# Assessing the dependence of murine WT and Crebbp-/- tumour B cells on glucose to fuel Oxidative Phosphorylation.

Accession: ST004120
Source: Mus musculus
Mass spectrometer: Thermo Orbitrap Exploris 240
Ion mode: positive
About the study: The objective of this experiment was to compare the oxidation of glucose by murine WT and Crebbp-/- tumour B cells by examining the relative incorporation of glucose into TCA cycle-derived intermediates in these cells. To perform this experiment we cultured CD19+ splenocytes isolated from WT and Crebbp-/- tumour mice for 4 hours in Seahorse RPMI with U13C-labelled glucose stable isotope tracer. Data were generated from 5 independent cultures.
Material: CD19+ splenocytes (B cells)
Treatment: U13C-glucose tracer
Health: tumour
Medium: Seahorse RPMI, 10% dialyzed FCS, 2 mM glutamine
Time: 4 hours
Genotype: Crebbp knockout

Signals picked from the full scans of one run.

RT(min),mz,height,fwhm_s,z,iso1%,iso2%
5.66,194.118,1.1e6,10,-,-,-
5.66,166.072,2.4e5,5,-,-,-
5.68,212.078,8.4e4,13,-,-,-
5.68,154.086,6.7e4,53,-,-,-
5.68,470.169,6.2e4,12,-,-,-
5.69,198.124,8.8e4,107,-,-,-
5.69,343.173,7.9e4,13,-,-,-
5.71,204.123,5.9e5,4,-,-,-
5.71,445.666,8.6e4,17,-,-,-
5.71,278.065,7.6e4,7,-,-,-
5.71,271.227,5.3e4,37,-,-,-
5.71,188.054,5.1e4,9,-,-,-
5.72,262.091,4.7e5,10,1,19,17
5.72,103.050,2.1e5,10,-,-,-
5.72,259.081,1.9e5,9,1,20,-
5.72,362.228,1.5e5,9,-,-,-
5.72,113.090,9.9e4,113,-,-,-
5.72,261.088,8.0e4,13,-,-,-
5.72,364.235,6.1e4,8,-,-,-
5.74,175.123,9.0e5,5,-,-,-
5.74,72.081,3.3e5,12,-,-,-
5.74,473.179,1.7e5,11,1,31,-
5.74,236.073,1.7e5,79,-,-,-
5.74,212.107,1.1e5,17,-,-,-
5.74,338.228,9.6e4,11,-,-,-
5.74,281.150,6.0e4,35,-,-,-
5.74,144.102,5.7e4,17,-,-,-
5.75,212.100,6.3e5,18,-,-,-
5.75,365.239,4.1e5,8,1,27,16
5.75,166.072,4.1e5,9,-,-,-
5.75,79.125,2.4e5,10,-,-,-
5.75,240.109,1.5e5,20,-,-,-
5.75,126.143,7.6e4,9,-,-,-
5.75,126.155,7.4e4,9,-,-,-
5.75,500.297,7.0e4,11,-,-,-
5.75,291.640,6.4e4,6,-,-,-
5.75,257.074,6.2e4,6,-,-,-
5.75,146.980,5.6e4,89,-,-,-
5.75,126.144,5.3e4,13,-,-,-
5.75,396.247,5.2e4,6,-,-,-
5.77,212.088,6.4e5,15,-,-,-
5.77,119.090,1.7e5,14,-,-,-
5.77,506.206,9.3e4,12,-,-,-
5.77,396.169,8.1e4,11,-,-,-
5.77,293.633,7.9e4,11,-,-,-
5.77,421.200,7.6e4,18,-,-,-
5.77,365.272,7.2e4,10,-,-,-
5.77,363.232,6.9e4,7,-,-,-
5.77,226.994,6.2e4,21,-,-,-
5.77,410.184,6.0e4,22,-,-,-
5.77,112.076,5.3e4,17,-,-,-
5.79,130.086,1.8e5,11,-,-,-
5.79,505.222,1.4e5,13,-,-,-
5.79,212.137,1.3e5,23,-,-,-
5.79,438.305,1.1e5,10,-,-,-
5.79,513.326,5.4e4,10,-,-,-
5.79,529.336,5.1e4,7,-,-,-
5.80,337.224,7.4e5,14,-,-,-
5.80,250.051,4.2e5,85,-,-,-
5.80,280.121,2.5e5,12,-,-,-
5.80,168.069,2.0e5,12,-,-,-
5.80,212.106,1.3e5,20,-,-,-
5.80,422.185,1.3e5,14,-,-,-
5.80,196.097,1.0e5,11,-,-,-
5.80,170.100,9.5e4,11,-,-,-
5.80,385.197,9.1e4,75,-,-,-
5.80,375.162,7.7e4,10,-,-,-
5.80,290.072,6.9e4,18,-,-,-
5.80,283.165,5.3e4,124,-,-,-
5.82,578.274,1.5e5,44,1,32,-
5.82,167.163,1.2e5,10,-,-,-
5.82,365.252,1.1e5,14,-,-,-
5.82,212.053,1.1e5,20,-,-,-
5.82,204.114,1.0e5,17,-,-,-
5.82,223.169,6.3e4,30,-,-,-
5.83,98.071,8.7e5,4,-,-,-
5.83,364.268,3.5e5,10,-,-,-
5.83,101.071,3.2e5,5,-,-,-
5.83,128.082,1.9e5,4,-,-,-
5.83,126.103,1.7e5,4,-,-,-
5.83,380.174,1.3e5,13,-,-,-
5.83,336.148,8.5e4,7,-,-,-
5.83,147.047,7.4e4,10,-,-,-
5.83,229.199,7.3e4,62,-,-,-
5.83,258.153,6.9e4,21,-,-,-
5.83,615.262,6.8e4,7,-,-,-
5.85,204.123,1.2e6,4,-,-,-
5.85,508.347,1.1e6,10,1,23,-
5.85,175.123,9.0e5,29,-,-,-
5.85,186.124,6.6e5,9,-,-,-
5.85,190.107,5.1e5,12,-,-,-
5.85,176.128,4.0e5,12,-,-,-
5.85,424.187,3.1e5,201,1,18,-
5.85,394.190,1.2e5,16,-,-,-
5.85,760.586,1.1e5,11,-,-,-
5.85,173.092,1.0e5,11,-,-,-
5.85,147.076,1.0e5,10,-,-,-
5.85,406.222,9.2e4,7,-,-,-
5.85,401.195,9.0e4,36,-,-,-
5.85,536.141,8.6e4,9,-,-,-
5.85,438.179,8.6e4,10,-,-,-
5.85,199.169,7.9e4,18,-,-,-
5.85,215.158,6.4e4,60,-,-,-
5.85,225.185,6.3e4,105,-,-,-
5.85,172.110,6.3e4,24,-,-,-
5.85,326.160,6.2e4,52,-,-,-
5.85,384.213,6.1e4,18,-,-,-
5.85,421.233,5.6e4,6,-,-,-
5.85,258.206,5.3e4,22,-,-,-
5.86,147.092,6.2e5,16,-,-,-
5.86,164.074,1.4e5,12,-,-,-
5.86,439.211,7.8e4,30,-,-,-
5.86,97.991,7.7e4,14,-,-,-
5.86,381.188,7.6e4,13,-,-,-
5.86,330.239,5.4e4,9,-,-,-
5.86,239.201,5.2e4,32,-,-,-
5.88,342.202,5.2e4,7,-,-,-
5.89,126.140,2.3e5,11,-,-,-
5.89,212.139,9.7e4,24,-,-,-
5.91,116.069,3.9e5,4,-,-,-
5.91,192.123,6.1e4,7,-,-,-
5.92,327.008,9.9e4,19,-,-,-
5.96,204.123,8.2e5,4,-,-,-
5.96,190.107,4.8e5,29,-,-,-
5.96,201.112,6.6e4,24,-,-,-
5.97,139.018,6.3e4,13,-,-,-
5.99,103.087,7.5e5,4,-,-,-
5.99,85.076,5.9e5,6,-,-,-
5.99,98.071,1.4e5,5,-,-,-
5.99,116.086,1.2e5,11,-,-,-
5.99,109.076,7.2e4,32,-,-,-
6.00,550.709,8.9e4,11,-,-,-
6.02,116.087,2.3e5,7,-,-,-
6.02,446.169,1.5e5,82,-,-,-
6.02,182.085,9.9e4,9,-,-,-
6.02,405.136,9.0e4,14,-,-,-
6.02,243.134,6.7e4,34,-,-,-
6.03,186.124,5.5e5,16,-,-,-
6.03,461.139,7.2e4,37,-,-,-
6.03,212.143,6.3e4,6,-,-,-
6.03,283.132,5.7e4,16,-,-,-
6.05,371.122,1.4e5,11,-,-,-
6.07,117.068,7.5e5,12,-,-,-
6.07,498.281,5.7e5,15,1,28,6
6.07,339.621,3.1e5,47,-,-,-
6.07,686.201,7.8e4,6,-,-,-
6.07,138.053,7.4e4,10,-,-,-
6.07,415.032,7.0e4,13,-,-,-
6.07,240.588,6.8e4,6,-,-,-
6.07,452.395,5.8e4,22,-,-,-
6.07,265.166,5.8e4,43,-,-,-
6.07,355.206,5.3e4,9,-,-,-
6.08,416.028,1.7e5,18,-,-,-
6.08,120.084,1.4e5,9,-,-,-
6.08,160.034,1.2e5,9,-,-,-
6.08,226.993,9.8e4,17,-,-,-
6.08,428.239,9.3e4,16,-,-,-
6.08,506.348,9.3e4,12,-,-,-
6.08,340.619,8.9e4,10,-,-,-
6.08,355.186,8.7e4,13,-,-,-
6.08,509.110,5.6e4,10,-,-,-
6.08,464.192,5.5e4,8,-,-,-
6.10,231.134,5.5e5,11,1,12,-
6.10,627.116,1.6e5,102,-,-,-
6.10,288.600,6.6e4,12,-,-,-
6.11,160.097,2.3e5,25,-,-,-
6.11,157.097,1.2e5,23,-,-,-
6.11,286.176,1.1e5,14,-,-,-
6.11,72.072,9.4e4,9,-,-,-
6.11,430.597,8.5e4,8,2,61,-
6.11,329.280,7.0e4,21,-,-,-
6.11,657.256,6.1e4,62,-,-,-
6.11,290.072,5.4e4,11,-,-,-
6.11,251.185,5.2e4,10,-,-,-
6.13,309.148,2.5e5,14,-,-,-
6.13,213.123,2.4e5,109,1,17,-
6.13,194.048,1.9e5,15,-,-,-
6.13,354.202,1.5e5,18,-,-,-
6.13,123.040,7.5e4,28,-,-,-
6.13,340.123,6.9e4,32,-,-,-
6.13,130.159,6.8e4,29,-,-,-
6.13,143.082,6.4e4,23,-,-,-
6.13,343.259,6.3e4,13,-,-,-
6.13,229.199,5.9e4,25,-,-,-
6.14,116.074,1.2e6,8,-,-,-
6.14,212.090,3.5e5,8,-,-,-
6.14,282.120,3.5e5,12,1,18,-
6.14,329.165,1.8e5,15,-,-,-
6.14,447.161,9.9e4,82,-,-,-
6.14,225.148,6.5e4,8,-,-,-
6.16,198.128,5.1e4,44,-,-,-
6.17,116.076,1.0e5,6,-,-,-
6.17,286.238,7.9e4,8,-,-,-
6.17,291.069,5.5e4,12,-,-,-
6.17,227.139,5.2e4,23,-,-,-
6.19,163.116,2.2e5,6,-,-,-
6.19,343.186,5.9e4,12,-,-,-
6.21,223.169,5.7e4,12,-,-,-
6.21,351.991,5.1e4,10,-,-,-
6.22,90.091,6.1e5,399,-,-,-
6.22,503.124,1.4e5,11,-,-,-
6.22,210.112,1.1e5,29,-,-,-
6.22,281.150,5.9e4,25,-,-,-
6.22,405.173,5.9e4,8,-,-,-
6.22,175.133,5.8e4,40,-,-,-
6.22,151.087,5.6e4,39,-,-,-
6.22,80.948,5.2e4,19,-,-,-
6.24,425.179,1.7e5,7,-,-,-
6.24,550.709,7.9e4,6,-,-,-
6.24,505.120,7.1e4,10,-,-,-
6.24,226.107,5.4e4,15,-,-,-
6.24,419.316,5.4e4,17,-,-,-
6.24,158.081,5.3e4,26,-,-,-
6.25,315.159,4.5e5,8,1,13,-
6.25,146.081,4.1e5,10,-,-,-
6.25,182.081,3.7e5,5,-,-,-
6.25,292.036,3.0e5,14,1,10,31
6.25,323.175,1.2e5,6,-,-,-
6.25,486.281,6.1e4,8,-,-,-
6.27,368.600,6.9e4,13,-,-,-
6.27,338.342,5.2e4,17,-,-,-
6.28,335.128,7.1e4,12,-,-,-
6.28,714.029,7.0e4,10,-,-,-
6.28,189.123,6.0e4,15,-,-,-
6.28,277.199,5.5e4,11,-,-,-
6.30,118.086,7.0e5,5,-,-,-
6.30,353.207,8.7e4,17,-,-,-
6.30,290.002,5.6e4,12,-,-,-
6.31,175.123,7.5e5,9,-,-,-
6.31,229.122,9.1e4,11,-,-,-
6.31,349.994,6.4e4,14,-,-,-
6.33,393.169,7.4e4,10,-,-,-
6.34,118.086,7.6e5,6,-,-,-
6.34,186.124,5.1e5,15,-,-,-
6.34,212.107,9.2e4,9,-,-,-
6.36,255.232,5.5e4,31,-,-,-
6.38,193.095,1.4e5,15,-,-,-
6.38,212.080,8.4e4,15,-,-,-
6.38,113.107,6.5e4,13,-,-,-
6.38,226.045,5.7e4,10,-,-,-
6.39,165.055,5.1e5,6,1,9,-
6.39,212.089,4.8e5,28,-,-,-
6.39,333.169,3.2e5,10,1,18,-
6.39,212.104,2.0e5,12,-,-,-
6.39,123.044,5.2e4,13,-,-,-
6.41,136.076,1.7e5,10,-,-,-
6.41,78.786,5.7e4,6,-,-,-
6.42,162.107,1.6e5,13,-,-,-
6.42,79.008,1.3e5,8,-,-,-
6.42,557.053,5.3e4,6,-,-,-
6.44,98.071,1.6e5,5,-,-,-
6.44,85.076,1.1e5,8,-,-,-
6.44,212.076,6.1e4,13,-,-,-
6.45,175.123,7.7e5,21,-,-,-
6.45,179.041,6.0e5,8,-,-,-
6.45,79.230,2.2e5,7,-,-,-
6.45,147.044,6.9e4,12,-,-,-
6.47,118.086,7.5e5,16,-,-,-
6.47,162.108,2.9e5,7,-,-,-
6.47,79.452,2.2e5,7,-,-,-
6.47,162.105,8.0e4,9,-,-,-
6.48,177.043,8.7e5,8,-,-,-
6.48,79.008,2.3e5,4,-,-,-
6.48,212.138,9.1e4,39,-,-,-
6.48,786.165,7.6e4,10,-,-,-
6.48,711.569,5.4e4,7,-,-,-
6.50,102.091,1.7e5,12,-,-,-
6.51,194.085,7.3e5,5,-,-,-
6.51,186.124,4.4e5,35,-,-,-
6.51,79.674,1.5e5,7,-,-,-
6.51,118.123,1.3e5,10,-,-,-
6.53,103.039,4.4e5,10,-,-,-
6.53,78.786,1.6e5,7,-,-,-
6.53,470.558,9.6e4,16,-,-,-
6.53,392.052,6.1e4,22,-,-,-
6.55,146.118,8.5e5,5,-,-,-
6.55,714.565,6.1e4,17,-,-,-
6.55,212.111,5.8e4,17,-,-,-
6.55,133.079,5.7e4,10,-,-,-
6.56,160.129,9.3e4,7,-,-,-
6.56,212.054,5.6e4,12,-,-,-
6.58,79.230,4.6e5,7,-,-,-
6.58,198.089,3.3e5,7,-,-,-
6.58,162.109,3.0e5,4,-,-,-
6.58,204.123,2.4e5,5,-,-,-
6.58,183.035,7.7e4,11,-,-,-
6.58,209.154,5.6e4,5,-,-,-
6.59,443.058,9.6e4,19,-,-,-
6.59,161.130,8.6e4,7,-,-,-
6.59,79.896,8.3e4,10,-,-,-
6.59,212.107,8.2e4,6,-,-,-
6.59,314.544,5.9e4,7,-,-,-
6.59,394.047,5.2e4,47,-,-,-
6.61,79.008,4.6e5,7,-,-,-
6.61,79.452,4.4e5,8,-,-,-
6.61,447.052,3.2e5,17,-,-,-
6.61,101.060,2.3e5,9,-,-,-
6.61,870.080,8.1e4,21,-,-,-
6.61,557.053,6.7e4,11,-,-,-
6.62,876.072,1.4e5,13,1,69,47
6.62,713.566,1.0e5,14,-,-,-
6.62,163.133,8.5e4,48,-,-,-
6.62,474.552,8.2e4,16,-,-,-
6.62,182.190,7.6e4,19,-,-,-
6.62,552.559,7.4e4,11,-,-,-
6.62,234.041,6.1e4,13,-,-,-
6.62,819.074,5.6e4,8,-,-,-
6.64,554.057,5.1e5,17,-,-,-
6.64,393.051,3.2e5,13,-,-,-
6.64,497.060,2.8e5,13,-,-,-
6.64,723.053,2.1e5,14,-,-,-
6.64,213.101,1.3e5,9,-,-,-
6.64,232.044,1.3e5,12,-,-,-
6.64,473.554,1.1e5,14,-,-,-
6.64,313.546,8.6e4,10,-,-,-
6.64,708.074,8.5e4,10,-,-,-
6.64,715.106,7.3e4,8,-,-,-
6.64,397.045,6.0e4,15,-,-,-
6.64,500.055,5.6e4,10,-,-,-
6.64,291.038,5.5e4,15,-,-,-
6.65,607.060,3.3e5,16,1,59,65
6.65,501.054,3.0e5,14,-,-,-
6.65,419.552,2.9e5,7,-,-,-
6.65,418.554,2.4e5,16,-,-,-
6.65,872.077,2.0e5,19,-,-,-
6.65,420.551,1.9e5,11,-,-,-
6.65,664.058,1.6e5,12,-,-,-
6.65,311.548,1.4e5,7,-,-,-
6.65,416.557,8.5e4,10,-,-,-
6.65,611.055,6.6e4,16,-,-,-
6.65,218.033,6.5e4,8,-,-,-
6.65,422.548,6.3e4,17,-,-,-
6.67,287.044,9.4e5,13,-,-,-
6.67,444.057,6.3e5,15,-,-,-
6.67,552.060,5.6e5,15,-,-,-
6.67,553.059,4.9e5,13,-,-,-
6.67,448.051,4.6e5,15,1,18,39
6.67,445.055,3.9e5,14,-,-,-
6.67,660.064,3.8e5,13,1,11,69
6.67,391.054,3.2e5,13,-,-,-
6.67,555.056,3.0e5,15,-,-,-
6.67,606.062,3.0e5,16,-,-,-
6.67,339.048,2.5e5,11,-,-,-
6.67,192.138,2.4e5,28,-,-,-
6.67,344.042,2.3e5,13,-,-,-
6.67,874.074,2.2e5,22,1,71,-
6.67,417.555,2.1e5,12,-,-,-
6.67,395.048,2.0e5,14,-,-,-
6.67,442.060,1.9e5,16,-,-,-
6.67,341.045,1.5e5,10,-,-,-
6.67,421.549,1.2e5,12,-,-,-
6.67,166.053,1.2e5,12,-,-,-
6.67,389.056,1.2e5,16,-,-,-
6.67,79.896,1.2e5,5,-,-,-
6.67,495.063,1.0e5,11,-,-,-
6.67,366.549,9.5e4,11,-,-,-
6.67,712.567,7.4e4,17,-,-,-
6.67,367.547,6.3e4,13,-,-,-
6.67,654.073,6.1e4,10,-,-,-
6.67,715.096,5.9e4,8,-,-,-
6.67,666.055,5.7e4,15,-,-,-
6.68,342.044,9.3e5,13,-,-,-
6.68,283.050,9.0e5,15,-,-,-
6.68,721.056,8.8e5,13,1,7,-
6.68,446.054,8.7e5,13,-,-,-
6.68,79.230,6.5e5,7,-,-,-
6.68,181.038,6.0e5,15,-,-,-
6.68,79.008,5.2e5,6,-,-,-
6.68,79.452,5.0e5,6,-,-,-
6.68,605.063,4.2e5,11,-,-,-
6.68,499.057,4.1e5,13,-,-,-
6.68,551.062,3.5e5,17,-,-,-
6.68,289.041,3.3e5,13,-,-,-
6.68,79.674,3.0e5,11,-,-,-
6.68,78.786,2.8e5,10,-,-,-
6.68,656.070,2.0e5,14,-,-,-
6.68,204.123,1.7e5,4,-,-,-
6.68,604.065,1.6e5,15,-,-,-
6.68,603.066,1.5e5,11,-,-,-
6.68,871.079,1.4e5,16,-,-,-
6.68,503.051,1.2e5,13,-,-,-
6.68,365.550,1.2e5,14,-,-,-
6.68,472.555,1.2e5,15,-,-,-
6.68,310.550,1.1e5,10,-,-,-
6.68,715.024,7.1e4,15,-,-,-
6.68,78.564,6.4e4,12,-,-,-
6.70,658.067,3.1e5,14,1,10,-
6.70,550.063,2.3e5,14,-,-,-
6.70,873.076,2.1e5,18,-,-,-
6.70,556.054,1.9e5,13,-,-,-
6.70,337.051,1.2e5,19,-,-,-
6.70,312.547,1.1e5,14,-,-,-
6.70,230.047,1.1e5,15,-,-,-
6.70,364.552,1.0e5,18,-,-,-
6.70,471.557,9.6e4,12,-,-,-
6.70,549.065,8.6e4,8,-,-,-
6.70,553.557,7.2e4,9,-,-,-
6.70,104.107,5.2e4,12,-,-,-
6.70,175.133,5.1e4,67,-,-,-
6.71,601.070,6.0e4,9,-,-,-
